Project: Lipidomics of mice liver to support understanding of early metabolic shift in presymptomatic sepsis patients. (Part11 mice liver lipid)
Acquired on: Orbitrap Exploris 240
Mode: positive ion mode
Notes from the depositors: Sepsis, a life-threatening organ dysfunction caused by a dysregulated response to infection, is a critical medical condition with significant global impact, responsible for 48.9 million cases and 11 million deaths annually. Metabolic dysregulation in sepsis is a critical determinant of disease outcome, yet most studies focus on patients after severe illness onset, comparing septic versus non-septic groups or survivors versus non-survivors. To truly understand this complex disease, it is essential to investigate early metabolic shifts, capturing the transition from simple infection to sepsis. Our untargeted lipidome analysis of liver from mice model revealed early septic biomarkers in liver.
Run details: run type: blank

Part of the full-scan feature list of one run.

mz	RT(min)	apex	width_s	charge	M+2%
845.369	13.30	4.3e5	5	-	-
761.342	13.30	4.3e5	7	-	-
790.705	13.30	4.2e5	10	-	-
766.451	13.30	3.9e5	9	-	-
742.103	13.30	3.9e5	6	-	-
832.113	13.30	3.8e5	7	-	-
939.099	13.30	3.8e5	9	-	-
749.887	13.30	3.8e5	7	-	-
748.329	13.30	3.7e5	6	3	-
1140.343	13.30	3.7e5	11	2	-
1169.862	13.30	3.4e5	7	-	-
776.016	13.31	9.5e5	3	-	-
821.604	13.31	9.4e5	9	-	-
775.908	13.31	8.2e5	4	-	-
777.460	13.31	7.9e5	7	-	-
811.600	13.31	6.9e5	5	1	46
767.785	13.31	6.9e5	5	-	-
826.982	13.31	6.8e5	7	-	-
848.625	13.31	6.5e5	10	-	-
825.107	13.31	6.4e5	9	2	-
772.680	13.31	6.4e5	7	-	-
837.866	13.31	6.3e5	8	-	-
766.235	13.31	6.2e5	9	3	-
769.456	13.31	6.2e5	7	-	-
800.036	13.31	6.1e5	6	-	-
819.725	13.31	6.0e5	9	-	-
737.215	13.31	6.0e5	6	-	-
764.341	13.31	5.8e5	7	3	-
743.658	13.31	5.8e5	9	-	-
761.226	13.31	5.6e5	6	3	-
812.473	13.31	5.6e5	10	-	-
828.735	13.31	5.5e5	7	-	-
1169.364	13.31	5.5e5	7	-	-
782.243	13.31	5.4e5	7	-	-
746.661	13.31	5.4e5	7	3	-
758.114	13.31	5.4e5	10	-	-
810.473	13.31	5.4e5	8	-	-
769.567	13.31	5.2e5	10	-	-
763.228	13.31	5.2e5	3	-	-
817.725	13.31	5.2e5	5	-	-
788.914	13.31	5.2e5	7	-	-
776.242	13.31	5.2e5	12	1	-
751.664	13.31	5.1e5	3	-	-
821.356	13.31	5.0e5	9	-	-
927.892	13.31	4.9e5	4	-	-
786.955	13.31	4.9e5	8	-	-
850.626	13.31	4.9e5	10	-	-
812.224	13.31	4.8e5	7	2	-
950.705	13.31	4.7e5	9	-	-
783.696	13.31	4.7e5	13	3	-
826.734	13.31	4.7e5	6	-	-
803.259	13.31	4.6e5	5	-	-
852.249	13.31	4.6e5	5	-	-
751.776	13.31	4.4e5	7	-	-
819.852	13.31	4.3e5	7	-	-
753.445	13.31	4.3e5	6	-	-
870.638	13.31	4.2e5	5	-	-
775.682	13.31	4.2e5	7	-	-
787.134	13.31	4.1e5	5	3	-
806.717	13.31	4.1e5	11	-	-
876.142	13.31	4.0e5	7	-	-
764.781	13.31	4.0e5	5	-	-
830.489	13.31	4.0e5	10	-	-
815.975	13.31	4.0e5	7	2	-
750.109	13.31	3.9e5	7	-	-
791.916	13.31	3.8e5	9	3	-
781.325	13.31	3.8e5	7	-	-
865.134	13.31	3.7e5	6	-	-
1096.809	13.31	3.7e5	7	-	-
848.871	13.31	3.7e5	7	-	-
777.352	13.31	3.6e5	6	-	-
784.134	13.31	3.5e5	7	-	-
859.878	13.31	3.5e5	4	-	-
1067.790	13.31	3.3e5	20	-	-
1009.748	13.31	3.3e5	10	-	-
879.647	13.31	3.3e5	8	-	-
788.581	13.32	1.1e6	3	-	-
819.603	13.32	8.2e5	8	-	-
806.596	13.32	7.2e5	7	-	-
794.211	13.32	7.0e5	9	-	-
759.563	13.32	7.0e5	14	-	-
766.121	13.32	6.9e5	9	-	-
771.124	13.32	6.8e5	6	-	-
780.796	13.32	6.4e5	6	-	-
834.117	13.32	6.1e5	10	-	-
804.928	13.32	6.1e5	5	-	-
839.617	13.32	5.8e5	9	2	-
780.575	13.32	5.6e5	10	-	-
927.689	13.32	5.6e5	13	-	-
824.983	13.32	5.6e5	9	2	-
795.473	13.32	5.3e5	5	-	-
767.676	13.32	5.1e5	6	-	-
863.635	13.32	5.0e5	8	-	-
839.494	13.32	4.8e5	5	-	-
826.607	13.32	4.7e5	12	-	-
800.254	13.32	4.6e5	5	-	-
767.564	13.32	4.6e5	11	3	-
826.856	13.32	4.6e5	8	-	-
859.630	13.32	4.4e5	13	-	-
749.997	13.32	4.4e5	5	-	-
787.246	13.32	4.3e5	7	3	-
766.010	13.32	4.2e5	10	-	-
950.907	13.32	4.1e5	5	-	-
774.072	13.32	4.1e5	15	-	-
816.223	13.32	3.9e5	10	-	-
813.042	13.32	3.8e5	6	-	-
733.544	13.32	3.8e5	16	-	-
793.961	13.32	3.8e5	8	-	-
821.106	13.32	3.7e5	10	-	-
916.286	13.32	3.7e5	9	-	-
939.300	13.32	3.7e5	10	-	-
813.851	13.32	3.7e5	7	-	-
810.346	13.32	3.6e5	7	-	-
732.096	13.32	3.6e5	5	-	-
859.753	13.32	3.5e5	7	-	-
921.675	13.32	3.4e5	7	-	-
203.086	13.32	3.4e5	18	-	-
951.108	13.32	3.4e5	5	-	-
783.079	13.32	3.3e5	9	2	-
992.737	13.32	3.3e5	16	-	-
202.078	13.33	1.5e6	21	-	-
761.443	13.33	6.9e5	9	-	-
782.355	13.33	6.8e5	6	-	-
795.363	13.33	6.4e5	4	-	-
779.128	13.33	6.2e5	7	-	-
841.494	13.33	5.8e5	7	-	-
798.475	13.33	5.7e5	4	-	-
796.587	13.33	5.6e5	9	3	-
730.540	13.33	5.5e5	12	-	-
835.618	13.33	5.5e5	10	-	-
795.256	13.33	5.2e5	7	3	-
962.315	13.33	5.1e5	5	-	-
790.363	13.33	5.1e5	6	-	-
800.144	13.33	5.0e5	3	-	-
812.931	13.33	5.0e5	4	-	-
783.909	13.33	4.9e5	10	-	-
848.748	13.33	4.8e5	7	-	-
817.934	13.33	4.8e5	5	-	-
749.552	13.33	4.8e5	15	-	-
827.608	13.33	4.6e5	15	-	-
754.557	13.33	4.3e5	12	3	-
845.120	13.33	4.3e5	10	2	-
919.674	13.33	4.1e5	7	-	-
798.368	13.33	4.1e5	8	3	-
754.777	13.33	4.1e5	8	-	-
823.228	13.33	3.8e5	6	-	-
757.892	13.33	3.8e5	5	-	-
1169.115	13.33	3.7e5	6	-	-
798.258	13.33	3.6e5	16	3	-
904.670	13.33	3.5e5	8	-	-
808.595	13.34	6.9e5	9	-	-
809.597	13.34	6.9e5	3	-	-
793.473	13.34	5.6e5	7	-	-
779.019	13.34	5.3e5	9	-	-
767.456	13.34	5.1e5	3	-	-
828.483	13.34	5.0e5	9	-	-
797.029	13.34	4.9e5	6	-	-
805.147	13.34	4.9e5	5	-	-
888.652	13.34	4.8e5	14	-	-
808.148	13.34	4.5e5	5	3	-
774.126	13.34	4.2e5	5	-	-
795.429	13.34	4.2e5	5	-	-
803.147	13.34	4.1e5	5	-	-
746.773	13.34	4.1e5	7	-	-
743.436	13.34	4.0e5	10	-	-
790.249	13.34	4.0e5	5	-	-
806.478	13.34	3.8e5	5	-	-
791.695	13.34	3.6e5	6	-	-
854.129	13.34	3.6e5	9	-	-
791.804	13.34	3.5e5	5	-	-
815.850	13.34	3.5e5	9	-	-
843.119	13.34	3.4e5	5	-	-
610.540	13.35	1.1e6	4	1	-
774.016	13.35	5.3e5	4	-	-
626.514	13.35	5.0e5	3	-	-
850.499	13.35	4.9e5	8	-	-
787.025	13.35	4.9e5	6	3	-
756.338	13.35	4.9e5	6	-	-
775.573	13.35	4.7e5	8	2	-
795.839	13.35	4.7e5	7	-	-
974.325	13.35	4.7e5	3	-	-
605.584	13.35	4.5e5	3	-	-
861.508	13.35	4.3e5	9	-	-
793.696	13.35	4.1e5	7	-	-
837.738	13.35	4.1e5	8	-	-
769.234	13.35	4.1e5	7	-	-
1212.896	13.35	3.8e5	7	-	-
820.936	13.35	3.7e5	5	-	-
762.673	13.35	3.7e5	5	-	-
1198.385	13.35	3.6e5	7	-	-
803.035	13.35	3.5e5	7	3	-
770.682	13.35	3.4e5	3	-	-
756.226	13.35	3.2e5	6	-	-
778.577	13.35	3.2e5	7	3	-
753.001	13.35	3.2e5	6	-	-
638.656	13.36	8.6e5	7	1	-
846.747	13.36	5.7e5	4	-	-
973.721	13.36	5.4e5	4	-	-
974.125	13.36	5.3e5	6	-	-
762.563	13.36	5.2e5	16	-	-
